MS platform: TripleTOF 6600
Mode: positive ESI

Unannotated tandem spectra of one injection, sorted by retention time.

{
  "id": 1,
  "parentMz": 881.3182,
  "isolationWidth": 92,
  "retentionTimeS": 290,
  "peak_mz": [848.495,849.496,850.499,870.479,871.478,872.482,886.446],
  "int": [36,19,5,100,49,12,5]
}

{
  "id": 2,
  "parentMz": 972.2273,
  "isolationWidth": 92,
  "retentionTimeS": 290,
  "peak_mz": [864.463,870.473,871.482,872.478,873.482,886.445,887.448,892.466,902.410,903.419],
  "int": [13,100,69,17,7,57,25,9,29,11]
}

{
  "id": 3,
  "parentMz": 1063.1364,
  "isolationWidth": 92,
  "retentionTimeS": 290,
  "peak_mz": [870.472,871.473,886.442,887.453,1053.553,1073.533,1074.532,1074.581,1075.542,1095.508],
  "int": [19,9,10,7,7,100,52,8,19,7]
}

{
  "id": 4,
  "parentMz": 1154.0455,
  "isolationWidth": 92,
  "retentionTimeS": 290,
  "peak_mz": [657.280,676.284,679.264,695.226,870.482,1111.484,1134.496,1183.549,1184.042,1184.549],
  "int": [44,48,51,100,64,38,44,64,56,71]
}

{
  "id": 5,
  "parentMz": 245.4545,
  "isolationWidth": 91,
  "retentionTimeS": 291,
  "peak_mz": [120.079,233.162,244.163,276.176,276.512,276.847,283.685,284.185,357.216,469.310],
  "int": [5,6,5,100,38,10,19,5,6,10]
}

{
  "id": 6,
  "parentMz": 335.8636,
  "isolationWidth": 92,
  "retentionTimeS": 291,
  "peak_mz": [136.074,182.079,309.150,318.154,318.657,327.658,337.139,346.630,454.226,473.232],
  "int": [50,80,29,100,32,62,73,35,28,28]
}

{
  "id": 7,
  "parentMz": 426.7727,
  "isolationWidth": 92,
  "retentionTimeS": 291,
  "peak_mz": [110.069,396.923,397.174,397.424,397.677,413.760,446.538,474.022,474.225,566.362],
  "int": [11,100,48,20,8,12,10,7,8,9]
}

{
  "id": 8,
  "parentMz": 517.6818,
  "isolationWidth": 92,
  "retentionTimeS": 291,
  "peak_mz": [528.894,529.230,529.561,537.269,538.603,538.940,539.272,669.305,691.864,692.368],
  "int": [60,43,20,11,100,67,26,12,26,16]
}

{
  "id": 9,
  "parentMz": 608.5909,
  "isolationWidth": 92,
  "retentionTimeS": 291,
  "peak_mz": [337.148,408.221,436.216,592.280,592.523,635.301,636.303,637.302,654.306,655.309],
  "int": [33,14,20,10,10,100,45,12,72,24]
}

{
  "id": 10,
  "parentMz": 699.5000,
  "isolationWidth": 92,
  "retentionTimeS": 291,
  "peak_mz": [528.244,657.279,658.278,662.237,673.247,674.247,676.288,677.289,692.251,695.224],
  "int": [25,94,40,24,80,31,100,36,40,23]
}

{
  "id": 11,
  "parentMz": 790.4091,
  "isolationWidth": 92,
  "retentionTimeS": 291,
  "peak_mz": [792.834,793.337,793.845,794.336,807.400,807.899,808.397,808.904,826.516,827.519],
  "int": [68,61,29,13,100,75,37,11,36,16]
}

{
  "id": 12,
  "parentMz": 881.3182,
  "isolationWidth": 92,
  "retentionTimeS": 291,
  "peak_mz": [848.498,849.500,870.481,871.485,872.482,886.448],
  "int": [17,9,100,48,12,5]
}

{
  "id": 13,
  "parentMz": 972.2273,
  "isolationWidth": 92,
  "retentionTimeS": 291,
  "peak_mz": [864.464,870.477,871.479,872.477,873.472,886.446,887.444,888.454,902.415,903.423],
  "int": [12,100,68,25,8,59,26,9,20,14]
}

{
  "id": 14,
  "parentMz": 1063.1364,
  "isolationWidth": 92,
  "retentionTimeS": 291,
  "peak_mz": [695.210,695.239,870.470,871.479,886.443,902.425,1073.542,1074.541,1075.521,1095.503],
  "int": [16,11,39,22,19,15,100,60,23,13]
}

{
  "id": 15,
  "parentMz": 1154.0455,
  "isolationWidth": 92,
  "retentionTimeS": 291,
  "peak_mz": [673.240,679.254,695.218,695.243,696.232,871.472,886.452,1183.545,1184.558,1185.034],
  "int": [38,41,69,54,39,54,54,100,40,45]
}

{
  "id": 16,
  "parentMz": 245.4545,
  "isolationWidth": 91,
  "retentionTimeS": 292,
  "peak_mz": [120.079,233.163,244.164,276.177,276.513,276.847,283.686,284.185,357.220,469.310],
  "int": [5,6,5,100,42,10,20,6,6,11]
}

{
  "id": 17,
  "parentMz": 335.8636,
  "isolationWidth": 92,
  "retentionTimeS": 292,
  "peak_mz": [136.073,182.079,201.121,281.047,309.149,318.156,318.656,332.217,337.141,454.226],
  "int": [38,59,35,30,27,100,33,81,75,28]
}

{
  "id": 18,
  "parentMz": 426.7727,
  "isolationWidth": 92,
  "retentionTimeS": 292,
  "peak_mz": [110.069,396.923,397.174,397.426,397.676,413.762,414.261,446.538,474.223,566.362],
  "int": [11,100,55,25,11,24,12,9,11,17]
}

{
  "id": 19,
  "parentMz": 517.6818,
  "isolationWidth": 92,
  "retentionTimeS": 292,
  "peak_mz": [528.893,529.231,529.560,538.603,538.938,539.273,539.605,669.305,691.867,692.368],
  "int": [78,54,30,100,68,34,13,16,29,18]
}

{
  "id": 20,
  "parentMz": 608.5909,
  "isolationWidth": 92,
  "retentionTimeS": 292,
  "peak_mz": [337.149,408.219,436.217,592.527,617.289,635.302,636.304,637.305,654.307,655.309],
  "int": [28,14,18,10,9,100,36,10,32,11]
}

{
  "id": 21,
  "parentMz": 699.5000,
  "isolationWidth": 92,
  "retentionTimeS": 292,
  "peak_mz": [528.242,657.283,658.282,659.273,673.247,674.253,676.288,679.261,689.221,695.223],
  "int": [26,100,40,31,76,26,48,18,19,21]
}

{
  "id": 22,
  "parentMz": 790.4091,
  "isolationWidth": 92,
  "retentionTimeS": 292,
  "peak_mz": [792.836,793.324,793.347,793.372,793.838,807.398,807.899,808.397,826.513,827.513],
  "int": [75,21,27,14,33,100,93,35,100,44]
}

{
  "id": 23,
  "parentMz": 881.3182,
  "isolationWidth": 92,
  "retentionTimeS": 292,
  "peak_mz": [848.498,849.498,870.481,871.481,872.483,877.425,886.445],
  "int": [26,11,100,51,11,7,6]
}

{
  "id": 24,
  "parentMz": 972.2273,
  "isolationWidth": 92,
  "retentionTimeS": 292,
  "peak_mz": [864.461,870.479,871.481,872.482,886.448,887.448,888.462,892.459,902.419,903.422],
  "int": [11,100,58,19,47,24,10,8,16,11]
}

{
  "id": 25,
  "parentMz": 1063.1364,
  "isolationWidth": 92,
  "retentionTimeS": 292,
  "peak_mz": [695.230,870.460,870.491,871.487,872.475,886.439,887.443,902.407,1073.540,1074.526],
  "int": [36,69,99,30,27,92,34,28,100,38]
}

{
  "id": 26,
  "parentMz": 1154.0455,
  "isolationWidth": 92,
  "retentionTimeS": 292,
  "peak_mz": [695.217,711.211,870.455,870.484,871.477,886.454,935.380,988.669,1101.378,1184.108],
  "int": [57,66,79,55,100,96,66,44,46,45]
}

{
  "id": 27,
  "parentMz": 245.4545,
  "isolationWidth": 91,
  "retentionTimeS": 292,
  "peak_mz": [223.061,233.163,244.161,276.177,276.512,276.844,283.684,284.186,357.218,469.310],
  "int": [6,5,5,100,40,10,17,6,5,10]
}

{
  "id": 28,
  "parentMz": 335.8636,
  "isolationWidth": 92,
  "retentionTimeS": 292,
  "peak_mz": [136.074,173.126,182.079,201.121,281.048,318.156,318.656,332.217,333.219,337.143],
  "int": [15,30,22,46,16,42,13,100,18,33]
}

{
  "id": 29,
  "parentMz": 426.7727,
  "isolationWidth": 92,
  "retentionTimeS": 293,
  "peak_mz": [283.685,396.921,397.174,397.424,400.918,406.220,413.761,414.263,454.225,566.361],
  "int": [15,100,68,28,14,16,62,30,18,40]
}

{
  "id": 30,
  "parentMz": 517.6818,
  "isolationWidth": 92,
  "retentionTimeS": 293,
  "peak_mz": [508.273,528.890,529.230,529.560,538.603,538.936,539.269,669.303,691.865,692.363],
  "int": [21,50,55,23,100,79,40,14,26,17]
}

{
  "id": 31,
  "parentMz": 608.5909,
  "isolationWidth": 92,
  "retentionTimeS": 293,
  "peak_mz": [585.287,585.621,635.300,636.303,705.343,705.844,768.327,798.393,798.890,799.394],
  "int": [57,40,84,30,67,49,35,100,69,34]
}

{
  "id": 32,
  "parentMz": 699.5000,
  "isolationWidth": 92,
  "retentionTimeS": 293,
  "peak_mz": [528.242,654.300,657.278,658.285,659.264,673.243,674.239,676.290,695.232,705.863],
  "int": [22,18,100,46,21,96,26,28,26,18]
}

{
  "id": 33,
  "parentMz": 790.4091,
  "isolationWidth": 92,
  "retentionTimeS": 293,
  "peak_mz": [566.361,792.833,793.347,798.398,807.395,807.897,808.399,826.516,827.518,828.518],
  "int": [20,27,22,15,38,33,16,100,52,15]
}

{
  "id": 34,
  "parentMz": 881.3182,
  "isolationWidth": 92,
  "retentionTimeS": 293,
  "peak_mz": [848.498,849.502,870.482,871.484,872.483,877.430,877.929,878.429,878.932,886.453],
  "int": [19,10,96,47,12,100,81,42,18,7]
}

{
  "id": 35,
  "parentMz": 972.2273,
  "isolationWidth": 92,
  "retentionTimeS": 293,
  "peak_mz": [870.476,871.474,872.476,886.442,887.444,888.438,892.456,902.416,903.417,904.406],
  "int": [100,55,16,39,20,10,9,20,10,9]
}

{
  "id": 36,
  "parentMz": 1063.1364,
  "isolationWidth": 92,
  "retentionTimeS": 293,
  "peak_mz": [695.224,870.474,871.483,886.457,919.282,1045.559,1046.561,1067.600,1074.552,1087.568],
  "int": [45,100,29,32,40,41,34,27,37,25]
}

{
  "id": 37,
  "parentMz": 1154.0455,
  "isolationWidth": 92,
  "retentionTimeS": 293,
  "peak_mz": [695.236,864.448,870.472,886.435,886.465,901.296,903.413,984.298,1132.583,1148.614],
  "int": [48,58,100,71,48,47,47,49,55,48]
}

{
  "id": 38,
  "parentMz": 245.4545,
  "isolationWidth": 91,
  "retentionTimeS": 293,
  "peak_mz": [120.079,223.061,233.162,244.163,276.177,276.512,276.847,283.684,284.188,469.310],
  "int": [5,6,6,6,100,40,10,18,5,11]
}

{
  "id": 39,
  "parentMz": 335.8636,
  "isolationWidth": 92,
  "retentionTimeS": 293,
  "peak_mz": [173.127,182.079,201.121,281.049,297.080,318.154,332.216,333.218,337.139,356.208],
  "int": [31,11,46,15,11,22,100,16,16,11]
}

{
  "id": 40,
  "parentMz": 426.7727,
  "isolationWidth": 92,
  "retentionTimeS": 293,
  "peak_mz": [349.181,396.921,397.174,413.762,414.262,448.705,448.954,449.204,452.695,566.364],
  "int": [29,44,38,76,37,100,62,38,43,46]
}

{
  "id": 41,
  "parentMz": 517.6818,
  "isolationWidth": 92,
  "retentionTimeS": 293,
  "peak_mz": [508.275,509.276,523.282,523.787,528.891,529.222,538.601,538.938,539.269,691.863],
  "int": [100,25,62,32,33,22,80,63,30,21]
}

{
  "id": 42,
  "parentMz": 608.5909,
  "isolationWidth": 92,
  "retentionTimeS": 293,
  "peak_mz": [159.076,585.288,585.623,667.280,705.343,705.845,768.328,798.393,798.895,799.396],
  "int": [27,75,51,28,72,42,32,100,63,28]
}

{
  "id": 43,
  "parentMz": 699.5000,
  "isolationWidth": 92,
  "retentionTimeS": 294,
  "peak_mz": [243.106,342.174,429.204,524.278,657.285,661.348,667.281,673.246,683.331,705.341],
  "int": [89,92,35,61,87,100,48,72,58,78]
}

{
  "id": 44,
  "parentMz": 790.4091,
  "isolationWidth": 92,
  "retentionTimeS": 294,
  "peak_mz": [566.358,768.327,798.384,798.896,799.383,807.387,807.902,826.515,827.519,828.523],
  "int": [14,20,28,22,10,21,20,100,48,13]
}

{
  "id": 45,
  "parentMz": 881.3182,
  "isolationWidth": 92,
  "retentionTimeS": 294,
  "peak_mz": [848.497,849.500,870.480,871.483,872.483,877.427,877.932,878.437,878.932,879.431],
  "int": [10,5,55,25,7,100,79,36,14,6]
}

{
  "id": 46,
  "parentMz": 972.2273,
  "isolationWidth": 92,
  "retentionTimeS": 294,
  "peak_mz": [864.469,870.480,871.479,872.483,886.445,887.444,892.450,902.411,932.476,986.525],
  "int": [12,100,67,21,47,24,8,12,7,9]
}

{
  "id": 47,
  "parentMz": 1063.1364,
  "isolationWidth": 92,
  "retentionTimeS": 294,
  "peak_mz": [870.472,871.477,872.471,886.466,887.453,1045.557,1045.613,1046.562,1047.564,1073.521],
  "int": [34,29,15,15,12,100,19,80,13,12]
}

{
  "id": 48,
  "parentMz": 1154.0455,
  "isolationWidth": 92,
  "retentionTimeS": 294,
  "peak_mz": [870.464,871.468,877.422,877.926,878.435,1148.564,1148.639,1149.572,1158.571,1177.602],
  "int": [64,41,100,51,33,37,41,43,52,38]
}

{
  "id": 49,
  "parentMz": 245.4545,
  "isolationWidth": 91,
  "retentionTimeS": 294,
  "peak_mz": [120.079,223.061,233.162,244.164,276.177,276.512,276.845,283.685,284.187,469.312],
  "int": [4,6,6,6,100,44,11,18,5,10]
}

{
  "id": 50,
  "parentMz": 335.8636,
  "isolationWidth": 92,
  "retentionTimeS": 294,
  "peak_mz": [173.125,201.121,281.048,297.079,318.153,331.178,332.216,342.169,350.153,359.165],
  "int": [32,46,32,21,21,63,100,21,54,22]
}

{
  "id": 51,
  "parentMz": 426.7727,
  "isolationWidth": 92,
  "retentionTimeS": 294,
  "peak_mz": [349.180,413.760,444.714,445.210,448.703,448.956,449.205,452.697,545.246,566.360],
  "int": [29,43,37,33,100,57,33,42,28,30]
}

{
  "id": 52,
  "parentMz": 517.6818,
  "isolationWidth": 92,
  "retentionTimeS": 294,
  "peak_mz": [379.708,508.273,509.274,523.284,523.787,524.285,538.600,538.933,539.271,758.414],
  "int": [14,79,21,100,50,25,32,26,16,27]
}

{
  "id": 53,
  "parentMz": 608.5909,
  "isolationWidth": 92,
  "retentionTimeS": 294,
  "peak_mz": [159.076,585.290,585.624,667.281,705.342,705.843,768.329,798.392,798.895,799.396],
  "int": [28,66,47,29,70,39,33,100,61,26]
}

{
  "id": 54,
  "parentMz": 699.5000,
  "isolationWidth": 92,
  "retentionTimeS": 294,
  "peak_mz": [243.107,342.174,411.195,429.208,524.279,542.289,661.346,662.352,683.329,705.320],
  "int": [94,72,26,30,59,21,100,35,60,39]
}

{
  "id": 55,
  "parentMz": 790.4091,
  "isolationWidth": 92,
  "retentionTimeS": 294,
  "peak_mz": [566.363,768.322,769.333,798.391,798.898,799.389,807.911,811.373,826.518,827.516],
  "int": [18,24,12,41,30,10,12,17,100,44]
}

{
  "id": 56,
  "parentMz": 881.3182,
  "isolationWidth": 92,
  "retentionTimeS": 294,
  "peak_mz": [848.497,849.500,870.480,871.484,872.485,877.428,877.933,878.435,878.932,879.433],
  "int": [9,5,66,28,8,100,74,35,14,5]
}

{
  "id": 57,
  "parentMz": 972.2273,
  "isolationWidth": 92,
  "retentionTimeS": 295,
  "peak_mz": [865.465,870.477,871.485,872.483,886.447,887.444,902.419,903.418,932.470,986.516],
  "int": [7,100,64,16,46,19,16,7,10,12]
}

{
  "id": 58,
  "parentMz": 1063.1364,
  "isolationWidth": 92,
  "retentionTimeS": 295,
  "peak_mz": [870.480,871.488,886.447,887.445,916.240,1045.558,1046.569,1047.577,1067.550,1088.579],
  "int": [16,12,12,8,6,100,47,20,6,6]
}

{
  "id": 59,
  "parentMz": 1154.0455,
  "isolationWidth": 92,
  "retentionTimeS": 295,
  "peak_mz": [870.469,877.424,877.928,886.458,888.432,1132.606,1133.582,1148.571,1149.561,1177.582],
  "int": [100,39,63,54,41,60,55,70,50,41]
}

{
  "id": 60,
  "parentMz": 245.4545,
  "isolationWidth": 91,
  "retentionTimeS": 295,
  "peak_mz": [223.062,233.164,244.163,276.177,276.512,276.847,283.685,284.185,357.218,469.311],
  "int": [6,7,6,100,41,10,19,6,5,12]
}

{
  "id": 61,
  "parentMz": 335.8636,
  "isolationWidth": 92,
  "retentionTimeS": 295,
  "peak_mz": [120.064,281.049,322.173,331.179,331.681,332.214,342.169,350.152,350.652,524.278],
  "int": [35,20,29,100,28,35,32,83,26,22]
}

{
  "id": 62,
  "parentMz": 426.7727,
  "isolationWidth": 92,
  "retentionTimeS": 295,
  "peak_mz": [390.226,413.760,444.708,448.704,448.953,449.204,452.693,452.945,459.218,566.363],
  "int": [41,50,31,100,72,35,41,33,31,33]
}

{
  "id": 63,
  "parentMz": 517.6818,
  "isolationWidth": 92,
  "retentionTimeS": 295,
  "peak_mz": [379.710,414.219,423.223,508.273,523.284,523.787,524.282,538.601,758.411,845.442],
  "int": [14,14,14,44,100,49,29,15,22,12]
}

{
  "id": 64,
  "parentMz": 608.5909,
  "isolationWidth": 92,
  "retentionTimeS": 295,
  "peak_mz": [159.076,585.289,585.625,667.279,705.342,705.843,768.327,798.392,798.895,799.396],
  "int": [28,84,53,29,76,41,34,100,65,28]
}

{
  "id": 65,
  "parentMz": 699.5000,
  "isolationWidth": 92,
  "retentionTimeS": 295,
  "peak_mz": [243.107,342.174,411.195,429.207,524.280,528.271,661.346,662.351,683.328,705.313],
  "int": [83,66,21,29,51,19,100,33,60,43]
}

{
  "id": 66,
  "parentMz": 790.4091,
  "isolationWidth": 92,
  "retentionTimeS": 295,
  "peak_mz": [566.366,705.314,768.328,798.387,798.892,807.903,811.369,812.373,826.516,827.516],
  "int": [22,14,30,34,30,12,35,16,100,51]
}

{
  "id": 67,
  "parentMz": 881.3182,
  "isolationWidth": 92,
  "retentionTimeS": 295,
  "peak_mz": [848.494,870.477,871.482,872.482,877.426,877.931,878.433,878.929,879.427],
  "int": [8,43,20,5,100,72,36,15,6]
}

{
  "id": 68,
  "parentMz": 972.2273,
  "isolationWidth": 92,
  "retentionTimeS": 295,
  "peak_mz": [864.462,870.473,871.478,872.467,886.441,887.443,902.411,903.413,932.472,933.478],
  "int": [7,100,51,14,39,19,9,8,13,8]
}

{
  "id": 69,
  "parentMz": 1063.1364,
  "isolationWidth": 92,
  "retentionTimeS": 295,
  "peak_mz": [870.477,871.470,886.440,887.444,978.585,1045.560,1046.564,1047.561,1067.549,1068.531],
  "int": [9,6,8,5,4,100,55,15,8,5]
}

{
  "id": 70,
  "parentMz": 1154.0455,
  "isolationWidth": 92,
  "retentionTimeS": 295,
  "peak_mz": [625.249,705.303,870.469,870.501,877.430,877.932,893.461,1116.537,1148.575,1149.588],
  "int": [38,37,37,39,75,58,34,37,100,55]
}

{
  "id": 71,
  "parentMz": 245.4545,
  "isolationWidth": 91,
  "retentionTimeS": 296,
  "peak_mz": [120.078,223.062,233.162,244.164,276.177,276.511,276.848,283.685,357.221,469.311],
  "int": [5,9,6,6,100,43,9,18,5,10]
}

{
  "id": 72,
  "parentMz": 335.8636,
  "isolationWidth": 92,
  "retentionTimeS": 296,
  "peak_mz": [120.063,281.049,322.173,331.179,331.680,342.168,350.151,350.653,358.137,524.278],
  "int": [27,18,28,100,26,31,77,23,19,20]
}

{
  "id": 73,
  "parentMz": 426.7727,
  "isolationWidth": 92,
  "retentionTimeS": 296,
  "peak_mz": [390.227,406.190,413.761,430.228,448.704,448.957,449.204,452.701,459.220,566.362],
  "int": [61,61,85,35,100,69,39,41,36,66]
}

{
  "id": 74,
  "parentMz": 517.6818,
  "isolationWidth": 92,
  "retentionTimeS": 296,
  "peak_mz": [379.709,414.219,423.226,508.274,523.284,523.786,524.285,528.272,758.412,845.442],
  "int": [15,12,13,25,100,49,28,19,26,13]
}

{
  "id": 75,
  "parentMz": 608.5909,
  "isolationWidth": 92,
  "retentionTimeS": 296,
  "peak_mz": [585.289,585.623,667.281,705.342,705.841,754.875,768.329,798.393,798.895,799.396],
  "int": [70,47,28,72,44,27,33,100,69,30]
}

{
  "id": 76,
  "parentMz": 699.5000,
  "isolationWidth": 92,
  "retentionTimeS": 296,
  "peak_mz": [182.078,243.106,342.174,524.280,528.274,641.357,661.347,683.328,700.309,815.335],
  "int": [44,83,67,49,100,80,95,73,35,44]
}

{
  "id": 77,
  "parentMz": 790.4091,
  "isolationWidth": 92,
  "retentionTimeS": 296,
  "peak_mz": [566.359,768.325,798.395,798.899,807.403,811.370,812.377,813.369,826.512,827.518],
  "int": [19,14,20,15,15,74,30,13,100,39]
}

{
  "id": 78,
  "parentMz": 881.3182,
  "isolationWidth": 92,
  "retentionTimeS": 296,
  "peak_mz": [641.356,769.417,870.480,871.483,877.424,877.929,878.428,1072.437,1173.488,1174.489],
  "int": [15,18,100,44,84,65,34,14,38,17]
}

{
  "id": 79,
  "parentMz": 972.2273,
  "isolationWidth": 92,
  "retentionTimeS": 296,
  "peak_mz": [129.099,870.481,871.482,872.476,886.443,887.444,893.444,902.408,903.420,932.473],
  "int": [14,100,63,21,34,20,9,16,10,15]
}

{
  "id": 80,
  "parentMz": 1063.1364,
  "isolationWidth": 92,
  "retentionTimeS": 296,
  "peak_mz": [563.251,870.482,877.937,902.426,904.209,920.392,1045.563,1046.562,1047.563,1072.454],
  "int": [6,11,8,8,7,7,100,60,21,7]
}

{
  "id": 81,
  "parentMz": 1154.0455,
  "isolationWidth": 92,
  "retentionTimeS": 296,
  "peak_mz": [404.185,625.257,683.323,877.426,877.927,887.459,888.909,1051.477,1149.593,1173.496],
  "int": [67,48,80,100,55,50,65,48,52,54]
}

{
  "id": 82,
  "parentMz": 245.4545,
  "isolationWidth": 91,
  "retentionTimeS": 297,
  "peak_mz": [223.061,233.162,244.162,276.177,276.512,276.844,279.156,283.686,284.186,469.309],
  "int": [10,7,7,100,46,13,6,18,6,11]
}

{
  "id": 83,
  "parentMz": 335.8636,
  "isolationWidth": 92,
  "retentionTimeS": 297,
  "peak_mz": [120.064,281.049,322.173,331.178,331.680,342.167,350.153,350.653,358.138,524.280],
  "int": [32,27,31,100,28,35,88,28,23,21]
}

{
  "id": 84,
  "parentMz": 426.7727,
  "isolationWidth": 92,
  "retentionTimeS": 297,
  "peak_mz": [283.684,388.210,390.228,406.191,413.763,414.263,430.227,448.706,448.954,566.363],
  "int": [29,24,62,47,100,46,25,35,32,74]
}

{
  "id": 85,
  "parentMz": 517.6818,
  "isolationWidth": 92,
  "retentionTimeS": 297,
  "peak_mz": [523.285,523.784,524.284,528.274,529.279,538.600,554.449,641.360,710.284,758.410],
  "int": [100,47,32,79,21,17,18,18,21,20]
}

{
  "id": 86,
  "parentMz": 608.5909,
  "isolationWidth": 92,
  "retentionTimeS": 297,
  "peak_mz": [159.075,585.290,585.621,667.280,705.341,705.844,768.326,798.394,798.893,799.394],
  "int": [25,64,50,30,71,45,35,100,78,33]
}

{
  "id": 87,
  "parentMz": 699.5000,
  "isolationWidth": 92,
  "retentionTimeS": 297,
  "peak_mz": [182.079,511.248,528.274,641.360,661.347,683.329,700.311,769.416,815.337,943.396],
  "int": [39,27,100,73,29,24,28,32,40,26]
}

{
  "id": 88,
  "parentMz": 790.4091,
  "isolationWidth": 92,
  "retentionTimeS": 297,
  "peak_mz": [528.277,566.367,791.350,792.354,807.908,811.367,812.376,826.514,827.524,828.515],
  "int": [14,22,35,17,13,48,16,100,59,13]
}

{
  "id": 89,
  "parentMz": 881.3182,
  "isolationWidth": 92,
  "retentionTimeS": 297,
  "peak_mz": [641.357,769.415,770.405,815.336,870.478,871.479,877.424,877.927,1173.487,1174.492],
  "int": [41,50,35,33,70,35,59,45,100,53]
}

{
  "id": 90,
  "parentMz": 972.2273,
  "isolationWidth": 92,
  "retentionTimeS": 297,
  "peak_mz": [129.100,870.474,871.476,886.445,887.446,902.407,931.051,936.041,936.715,943.388],
  "int": [31,100,63,45,20,20,18,14,18,18]
}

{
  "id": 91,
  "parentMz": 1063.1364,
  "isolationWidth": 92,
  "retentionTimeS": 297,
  "peak_mz": [404.183,870.507,886.439,891.397,903.400,962.251,1045.551,1046.563,1047.536,1073.530],
  "int": [15,11,12,12,11,13,100,56,14,12]
}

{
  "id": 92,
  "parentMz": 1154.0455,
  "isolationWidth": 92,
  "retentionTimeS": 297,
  "peak_mz": [382.200,404.190,791.404,870.487,974.415,991.865,992.669,1173.482,1173.525,1174.485],
  "int": [66,68,63,77,63,57,57,100,56,77]
}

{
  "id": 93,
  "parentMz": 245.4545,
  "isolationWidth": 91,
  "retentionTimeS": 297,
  "peak_mz": [223.061,233.162,276.176,276.512,276.844,281.049,283.683,284.186,357.217,469.308],
  "int": [10,5,100,39,11,5,15,6,4,8]
}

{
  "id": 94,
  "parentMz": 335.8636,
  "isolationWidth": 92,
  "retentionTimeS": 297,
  "peak_mz": [120.063,281.047,297.080,322.172,331.178,331.679,342.168,350.150,350.652,358.137],
  "int": [36,76,56,36,100,34,35,95,26,28]
}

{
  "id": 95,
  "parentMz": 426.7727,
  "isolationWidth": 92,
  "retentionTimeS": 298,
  "peak_mz": [233.163,283.684,386.212,388.211,390.225,392.243,413.760,414.262,566.360,567.368],
  "int": [20,25,20,46,52,32,100,44,82,23]
}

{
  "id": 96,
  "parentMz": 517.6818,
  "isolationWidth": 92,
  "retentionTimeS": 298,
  "peak_mz": [182.078,511.246,523.285,523.783,528.274,529.279,554.437,641.360,709.942,710.275],
  "int": [20,21,39,29,100,28,23,20,26,22]
}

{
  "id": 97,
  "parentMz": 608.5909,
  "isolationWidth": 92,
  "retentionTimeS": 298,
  "peak_mz": [585.282,585.622,667.278,705.342,705.843,754.874,768.326,798.389,798.891,799.388],
  "int": [37,32,24,61,36,21,30,100,72,29]
}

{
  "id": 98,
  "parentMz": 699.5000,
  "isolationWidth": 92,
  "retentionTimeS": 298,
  "peak_mz": [182.078,511.248,528.274,529.276,641.355,642.361,700.311,769.416,815.337,943.393],
  "int": [39,26,100,26,78,25,32,33,41,29]
}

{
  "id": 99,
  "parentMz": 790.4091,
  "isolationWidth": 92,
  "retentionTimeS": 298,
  "peak_mz": [566.358,751.364,769.385,791.354,792.357,793.357,807.355,815.353,826.516,827.512],
  "int": [18,12,23,100,39,16,29,17,69,33]
}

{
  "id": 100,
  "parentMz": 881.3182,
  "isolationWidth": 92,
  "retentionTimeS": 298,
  "peak_mz": [641.357,769.416,770.405,815.340,870.479,871.481,943.396,1072.438,1173.488,1174.487],
  "int": [38,46,29,30,100,47,32,28,89,50]
}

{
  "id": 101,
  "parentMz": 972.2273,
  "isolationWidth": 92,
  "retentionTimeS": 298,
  "peak_mz": [129.099,870.481,871.481,886.445,887.450,902.411,931.383,936.034,936.384,943.394],
  "int": [41,100,65,47,25,31,27,20,30,19]
}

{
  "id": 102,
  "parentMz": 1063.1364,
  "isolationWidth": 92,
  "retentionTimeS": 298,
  "peak_mz": [382.204,404.189,563.249,870.484,882.370,886.429,903.491,1045.480,1045.558,1046.554],
  "int": [54,48,48,60,32,41,46,35,100,71]
}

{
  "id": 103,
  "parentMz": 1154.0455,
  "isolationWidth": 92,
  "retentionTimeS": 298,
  "peak_mz": [404.190,917.373,935.346,942.855,971.931,973.387,1004.907,1016.574,1035.431,1173.481],
  "int": [100,39,39,39,40,43,47,41,41,67]
}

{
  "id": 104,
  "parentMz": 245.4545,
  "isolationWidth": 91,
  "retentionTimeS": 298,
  "peak_mz": [207.029,223.061,233.162,267.059,276.177,276.512,276.845,283.685,357.218,469.309],
  "int": [6,14,7,7,100,45,10,16,6,9]
}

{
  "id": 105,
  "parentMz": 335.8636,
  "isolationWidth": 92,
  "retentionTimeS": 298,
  "peak_mz": [281.050,282.049,297.079,299.068,312.190,312.692,331.176,347.225,350.151,510.288],
  "int": [53,13,39,12,100,38,24,16,22,25]
}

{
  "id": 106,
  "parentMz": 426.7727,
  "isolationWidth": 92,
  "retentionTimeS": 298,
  "peak_mz": [386.208,388.213,390.225,392.243,393.244,413.762,414.265,470.250,566.362,567.367],
  "int": [19,45,52,84,22,100,45,18,63,18]
}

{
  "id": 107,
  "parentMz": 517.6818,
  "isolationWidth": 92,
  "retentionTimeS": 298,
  "peak_mz": [182.079,441.798,511.244,523.284,523.778,524.283,528.274,529.273,554.435,641.360],
  "int": [18,29,24,26,42,19,100,23,19,20]
}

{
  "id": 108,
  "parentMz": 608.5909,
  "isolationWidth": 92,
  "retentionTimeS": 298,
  "peak_mz": [585.281,585.618,623.372,667.278,705.339,705.845,768.325,798.386,798.891,799.395],
  "int": [38,38,44,33,52,35,26,100,81,26]
}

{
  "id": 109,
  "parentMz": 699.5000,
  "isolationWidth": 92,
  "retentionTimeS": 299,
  "peak_mz": [182.079,511.247,528.274,529.276,641.358,642.360,700.310,769.417,815.340,943.396],
  "int": [40,23,100,25,77,26,31,32,46,26]
}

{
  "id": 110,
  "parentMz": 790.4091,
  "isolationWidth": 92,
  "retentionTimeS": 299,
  "peak_mz": [528.271,751.362,769.380,791.351,792.352,807.346,807.395,815.342,826.512,827.521],
  "int": [18,31,45,100,32,23,26,27,91,66]
}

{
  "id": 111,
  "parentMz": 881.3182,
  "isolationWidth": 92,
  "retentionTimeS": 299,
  "peak_mz": [641.358,700.311,769.414,815.336,870.476,871.481,943.395,1072.438,1173.487,1174.493],
  "int": [39,29,51,37,69,33,35,38,100,63]
}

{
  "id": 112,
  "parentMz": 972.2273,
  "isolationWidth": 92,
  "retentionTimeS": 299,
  "peak_mz": [129.100,870.479,871.478,926.361,931.050,936.395,938.425,943.390,967.329,1173.490],
  "int": [66,100,57,45,39,34,37,32,35,54]
}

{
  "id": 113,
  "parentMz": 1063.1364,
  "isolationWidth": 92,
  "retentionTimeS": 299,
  "peak_mz": [404.186,886.436,894.196,947.896,990.595,1045.555,1046.541,1046.690,1047.541,1073.441],
  "int": [27,30,33,27,29,29,100,27,32,30]
}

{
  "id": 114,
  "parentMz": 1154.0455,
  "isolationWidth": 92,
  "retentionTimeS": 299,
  "peak_mz": [404.188,563.242,804.348,870.466,871.472,1002.109,1003.813,1021.876,1173.485,1174.493],
  "int": [68,39,33,52,48,37,33,30,100,36]
}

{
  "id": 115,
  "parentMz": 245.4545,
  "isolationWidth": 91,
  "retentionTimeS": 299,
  "peak_mz": [149.021,223.062,237.101,267.060,276.177,276.512,276.847,281.048,283.685,469.310],
  "int": [6,17,21,7,100,40,9,7,14,10]
}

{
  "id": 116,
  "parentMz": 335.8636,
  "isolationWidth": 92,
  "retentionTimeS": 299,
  "peak_mz": [129.100,249.158,281.047,297.080,312.191,312.692,313.193,347.226,510.290,511.290],
  "int": [6,8,16,10,100,33,7,17,26,7]
}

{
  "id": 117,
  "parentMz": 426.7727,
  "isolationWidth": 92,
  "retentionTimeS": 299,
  "peak_mz": [388.210,390.227,392.242,393.246,411.179,413.760,414.262,431.214,473.192,566.362],
  "int": [33,51,100,24,20,71,35,25,33,59]
}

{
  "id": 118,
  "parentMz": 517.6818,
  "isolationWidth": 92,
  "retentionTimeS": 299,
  "peak_mz": [441.797,442.796,445.796,510.290,511.285,523.780,524.275,528.272,529.271,759.401],
  "int": [40,17,19,69,18,100,50,71,17,18]
}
